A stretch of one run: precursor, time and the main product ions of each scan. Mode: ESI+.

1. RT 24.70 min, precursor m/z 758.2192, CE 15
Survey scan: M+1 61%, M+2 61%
758.219 13
503.102 10
429.088 19
415.034 17
355.071 25
342.017 11
341.017 47
326.965 13
283.048 19
282.053 20
281.051 100
221.084 25
207.033 26
147.066 26

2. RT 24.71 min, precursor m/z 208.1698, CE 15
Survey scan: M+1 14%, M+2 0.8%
208.169 83
194.147 6
193.146 60
192.138 100
178.124 37
178.119 17
177.119 7
176.107 20
165.113 11
162.092 16
151.100 6
149.086 7
148.077 8
122.059 8

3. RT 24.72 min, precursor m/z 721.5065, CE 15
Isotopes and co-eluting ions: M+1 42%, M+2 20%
721.498 100
695.227 21
612.283 20
583.048 20
553.370 24
551.461 19
501.199 18
311.295 19
227.202 18
176.878 34
164.947 22
139.111 18
110.063 22
109.105 20

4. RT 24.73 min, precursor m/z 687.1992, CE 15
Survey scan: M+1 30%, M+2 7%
431.093 32
431.086 32
343.018 66
343.011 34
342.023 30
342.016 27
341.014 56
326.982 32
266.997 42
223.081 28
222.086 41
221.087 57
183.810 100
147.066 29

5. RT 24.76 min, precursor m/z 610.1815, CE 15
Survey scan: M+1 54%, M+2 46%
401.985 9
400.982 21
357.067 18
356.070 27
355.069 100
282.048 9
281.051 49
268.997 10
268.001 11
266.999 62
222.085 8
221.084 48
207.034 10
147.065 35

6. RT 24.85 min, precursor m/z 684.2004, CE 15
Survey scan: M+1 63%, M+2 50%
684.199 9
430.086 16
429.088 46
400.988 9
356.072 9
355.069 33
343.019 12
342.016 22
341.018 100
281.051 28
267.000 33
221.084 31
207.033 30
147.067 22

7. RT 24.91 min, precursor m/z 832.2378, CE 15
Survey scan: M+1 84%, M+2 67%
832.243 14
429.084 8
357.066 16
356.071 27
355.070 100
341.018 32
326.964 11
283.049 9
282.050 20
281.051 70
266.999 34
221.084 34
207.032 21
147.066 19

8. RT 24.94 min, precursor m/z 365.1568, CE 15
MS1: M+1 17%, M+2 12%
365.158 76
347.836 29
327.961 36
326.967 100
325.976 25
324.337 20
324.324 70
306.245 21
302.135 24
293.139 25
271.896 19
263.220 27
172.172 20
165.072 21

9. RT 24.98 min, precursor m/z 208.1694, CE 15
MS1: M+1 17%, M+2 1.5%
208.170 100
194.175 4
194.150 5
193.145 49
192.138 96
179.126 5
178.124 51
177.113 11
176.109 28
163.102 4
162.094 8
162.090 9
148.074 6
137.085 3

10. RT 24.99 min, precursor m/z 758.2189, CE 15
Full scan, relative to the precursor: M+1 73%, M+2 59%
503.102 10
429.087 12
355.069 19
343.014 9
342.014 12
341.017 52
326.967 13
283.046 11
282.052 25
281.050 100
266.997 13
221.084 30
207.033 20
147.066 28

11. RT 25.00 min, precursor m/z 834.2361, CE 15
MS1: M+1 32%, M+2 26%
834.234 28
357.064 53
356.071 81
355.070 100
343.014 21
342.016 27
283.051 35
282.050 40
281.050 100
266.998 38
222.086 21
221.085 67
207.032 39
147.066 25

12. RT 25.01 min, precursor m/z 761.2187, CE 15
417.027 16
343.017 50
342.020 24
341.022 22
327.966 27
326.964 16
284.047 27
283.053 35
283.044 39
282.050 33
281.053 100
281.045 16
221.087 35
147.065 36

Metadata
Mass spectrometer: Waters SYNAPT G2-S
